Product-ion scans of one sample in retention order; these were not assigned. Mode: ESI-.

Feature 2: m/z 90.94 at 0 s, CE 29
90.11; 565 / 90.76; 10000

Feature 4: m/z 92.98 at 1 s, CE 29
60.02; 9 / 60.94; 7 / 92.80; 10000

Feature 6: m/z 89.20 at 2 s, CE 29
70.93; 10000

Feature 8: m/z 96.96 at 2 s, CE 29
52.64; 440 / 96.60; 10000

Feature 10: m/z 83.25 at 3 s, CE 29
82.74; 10000

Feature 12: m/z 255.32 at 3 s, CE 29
191.95; 404 / 195.18; 898 / 211.01; 2421 / 212.08; 927 / 213.16; 426 / 224.88; 722 / 226.44; 667 / 237.10; 3853 / 242.04; 532 / 255.33; 10000

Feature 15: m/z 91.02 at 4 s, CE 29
59.99; 3 / 74.91; 1 / 90.76; 10000

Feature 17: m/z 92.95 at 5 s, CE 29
92.26; 2212 / 92.88; 10000

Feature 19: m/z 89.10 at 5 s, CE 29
87.85; 352 / 88.80; 10000

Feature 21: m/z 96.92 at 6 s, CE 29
52.65; 362 / 96.71; 10000

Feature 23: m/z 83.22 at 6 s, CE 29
82.79; 10000

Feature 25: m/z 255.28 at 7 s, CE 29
171.97; 386 / 193.03; 559 / 225.49; 430 / 228.14; 331 / 230.97; 1639 / 236.05; 1006 / 236.88; 3918 / 237.49; 1021 / 240.95; 302 / 255.27; 10000

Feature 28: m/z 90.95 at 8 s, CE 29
90.74; 10000

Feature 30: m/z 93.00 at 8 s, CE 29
92.07; 1111 / 92.74; 10000

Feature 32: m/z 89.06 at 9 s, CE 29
70.90; 26 / 88.70; 10000

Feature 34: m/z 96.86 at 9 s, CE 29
52.70; 366 / 96.66; 10000

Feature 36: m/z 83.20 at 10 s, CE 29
82.78; 10000

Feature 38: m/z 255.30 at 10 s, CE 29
210.00; 512 / 211.08; 1694 / 212.03; 567 / 226.29; 661 / 227.12; 719 / 235.85; 2107 / 236.85; 3457 / 238.22; 988 / 241.89; 1051 / 255.41; 10000

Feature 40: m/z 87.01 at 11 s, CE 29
86.08; 1100 / 86.89; 10000

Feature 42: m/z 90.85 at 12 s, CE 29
71.95; 1 / 88.89; 6 / 90.80; 10000

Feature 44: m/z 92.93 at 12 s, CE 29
91.99; 807 / 92.77; 10000

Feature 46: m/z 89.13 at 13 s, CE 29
87.69; 355 / 88.75; 10000

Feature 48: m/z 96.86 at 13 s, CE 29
52.69; 285 / 96.73; 10000

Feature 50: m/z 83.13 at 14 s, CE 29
82.73; 10000

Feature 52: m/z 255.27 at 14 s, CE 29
176.91; 844 / 225.18; 549 / 226.90; 726 / 231.01; 1769 / 233.13; 652 / 236.62; 1674 / 237.35; 2135 / 242.31; 1116 / 246.74; 577 / 255.20; 10000

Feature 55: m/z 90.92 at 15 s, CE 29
70.97; 8 / 90.70; 10000

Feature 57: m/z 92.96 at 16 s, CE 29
91.69; 622 / 92.71; 10000

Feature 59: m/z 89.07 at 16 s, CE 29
88.09; 895 / 88.77; 10000

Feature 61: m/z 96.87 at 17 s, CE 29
52.78; 433 / 78.92; 15 / 96.83; 10000

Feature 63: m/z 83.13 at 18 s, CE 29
82.67; 10000

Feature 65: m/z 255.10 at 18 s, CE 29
183.03; 540 / 211.18; 3076 / 223.22; 551 / 224.99; 403 / 234.62; 936 / 235.99; 445 / 237.33; 2891 / 238.16; 856 / 245.41; 1715 / 255.29; 10000

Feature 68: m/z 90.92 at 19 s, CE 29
59.98; 4 / 90.75; 10000

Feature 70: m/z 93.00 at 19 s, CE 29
91.79; 580 / 92.71; 10000

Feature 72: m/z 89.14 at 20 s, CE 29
87.97; 341 / 88.80; 10000

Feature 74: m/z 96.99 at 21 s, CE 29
52.79; 415 / 96.68; 10000

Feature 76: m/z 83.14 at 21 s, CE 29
82.79; 10000

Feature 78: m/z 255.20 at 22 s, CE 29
99.79; 478 / 193.08; 2715 / 196.75; 408 / 211.07; 885 / 234.47; 719 / 236.01; 753 / 236.97; 5938 / 238.29; 693 / 241.20; 920 / 255.23; 10000

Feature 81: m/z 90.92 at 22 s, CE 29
70.93; 6 / 72.93; 4 / 90.77; 10000

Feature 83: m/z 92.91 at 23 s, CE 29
92.64; 10000

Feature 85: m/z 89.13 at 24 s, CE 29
58.97; 10000

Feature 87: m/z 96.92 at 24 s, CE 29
52.71; 413 / 96.65; 10000

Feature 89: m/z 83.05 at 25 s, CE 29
82.75; 10000

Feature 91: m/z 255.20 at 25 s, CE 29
128.76; 551 / 191.65; 978 / 214.34; 595 / 234.15; 1153 / 235.07; 688 / 237.22; 3157 / 241.48; 630 / 242.89; 940 / 245.30; 623 / 255.19; 10000

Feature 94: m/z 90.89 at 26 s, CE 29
59.93; 6 / 70.92; 3 / 90.74; 10000

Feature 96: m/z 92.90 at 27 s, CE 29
59.89; 12 / 92.78; 10000

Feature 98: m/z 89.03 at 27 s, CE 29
88.83; 10000

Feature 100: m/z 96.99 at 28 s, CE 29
52.74; 360 / 96.81; 10000

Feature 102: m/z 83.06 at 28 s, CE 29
82.70; 10000

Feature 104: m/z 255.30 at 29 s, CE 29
193.77; 538 / 213.02; 1710 / 214.95; 1779 / 219.05; 654 / 225.09; 864 / 226.02; 886 / 236.22; 565 / 237.19; 3516 / 238.10; 536 / 255.02; 10000

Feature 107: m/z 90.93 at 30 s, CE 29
90.65; 10000

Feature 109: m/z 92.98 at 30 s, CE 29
91.82; 476 / 92.75; 10000

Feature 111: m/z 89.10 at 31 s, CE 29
87.99; 452 / 88.78; 10000

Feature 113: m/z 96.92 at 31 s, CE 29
52.71; 318 / 96.69; 10000

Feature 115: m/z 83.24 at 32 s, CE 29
82.79; 10000

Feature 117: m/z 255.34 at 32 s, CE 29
95.82; 459 / 199.73; 687 / 210.14; 706 / 211.17; 1809 / 228.19; 648 / 234.39; 823 / 237.16; 2419 / 238.19; 999 / 240.12; 721 / 255.27; 10000

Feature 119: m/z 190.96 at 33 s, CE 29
110.82; 10000 / 172.85; 3040

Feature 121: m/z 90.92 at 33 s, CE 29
90.63; 10000

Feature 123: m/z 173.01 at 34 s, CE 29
84.78; 288 / 110.89; 5366 / 128.76; 10000

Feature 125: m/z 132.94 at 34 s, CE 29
86.87; 96 / 114.78; 2386 / 132.84; 10000

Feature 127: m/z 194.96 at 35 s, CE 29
96.75; 10000

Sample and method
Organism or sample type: Nicotiana tabacum
Strain: White Burley
Method: LC-MS negative ion mode, Thermo LTQ
Material: leaf
Title: M-CMV infected Nicotiana tabacum
